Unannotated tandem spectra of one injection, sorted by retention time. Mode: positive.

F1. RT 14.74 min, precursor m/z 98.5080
{"peakList": [[77.9944, 62], [79.0118, 33], [86.0022, 58], [86.9990, 999], [87.9999, 210], [88.9484, 23], [90.9432, 57], [92.9452, 22], [95.0050, 30], [95.9829, 26], [96.0050, 704], [96.0751, 35], [97.0053, 325]]}

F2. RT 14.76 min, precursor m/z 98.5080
{"peakList": [[77.9922, 33], [86.9999, 999], [87.0954, 21], [88.0023, 21], [95.0093, 21], [96.0052, 779], [97.0030, 75]]}

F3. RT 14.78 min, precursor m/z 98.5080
{"peakList": [[77.9934, 62], [86.0039, 31], [87.0000, 999], [87.0943, 24], [88.0204, 20], [90.0046, 21], [96.0051, 664], [97.0049, 236]]}

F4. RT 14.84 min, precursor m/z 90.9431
{"peakList": [[79.0138, 704], [79.1023, 294], [88.0006, 799], [88.0193, 999], [90.9433, 200]]}

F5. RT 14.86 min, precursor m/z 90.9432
{"peakList": [[77.9987, 126], [79.0137, 84], [82.9921, 152], [86.9996, 999], [88.0178, 514], [90.9414, 320]]}

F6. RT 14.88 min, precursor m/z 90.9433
{"peakList": [[86.9360, 162], [86.9996, 999], [88.0019, 465], [88.0177, 935]]}

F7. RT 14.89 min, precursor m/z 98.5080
{"peakList": [[77.9930, 57], [86.0024, 72], [86.9997, 973], [90.9445, 25], [96.0052, 999], [97.0055, 56]]}

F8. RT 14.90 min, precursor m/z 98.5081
{"peakList": [[77.9955, 51], [86.0030, 31], [86.9997, 999], [87.0514, 21], [89.9382, 23], [90.9437, 28], [95.9773, 24], [96.0055, 861], [97.0058, 46]]}

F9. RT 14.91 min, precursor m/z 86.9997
{"peakList": [[76.9955, 64], [87.0000, 999]]}

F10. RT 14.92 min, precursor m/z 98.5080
{"peakList": [[77.9948, 58], [86.9998, 940], [87.1103, 20], [87.9990, 57], [90.9408, 32], [95.0040, 24], [96.0050, 999], [97.0071, 92]]}

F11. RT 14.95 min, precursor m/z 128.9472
{"peakList": [[88.9654, 89], [99.9312, 60], [104.9433, 119], [106.9155, 94], [118.9638, 89], [128.9492, 999]]}

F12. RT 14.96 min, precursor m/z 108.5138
{"peakList": [[81.9301, 54], [86.0054, 117], [86.9993, 999], [90.9456, 86], [92.9231, 78], [96.0063, 215], [97.0054, 135], [99.9424, 314], [100.9385, 148]]}

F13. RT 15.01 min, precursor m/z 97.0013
{"peakList": [[85.0025, 24], [86.0002, 44], [86.9994, 999], [87.9989, 30], [89.9354, 21], [90.9439, 48], [92.9524, 31], [97.0031, 48]]}

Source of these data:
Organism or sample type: Citrus sinensis
Instrument: maXis 4G
Sample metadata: extract: ethanol (100%); material: leaf
Title: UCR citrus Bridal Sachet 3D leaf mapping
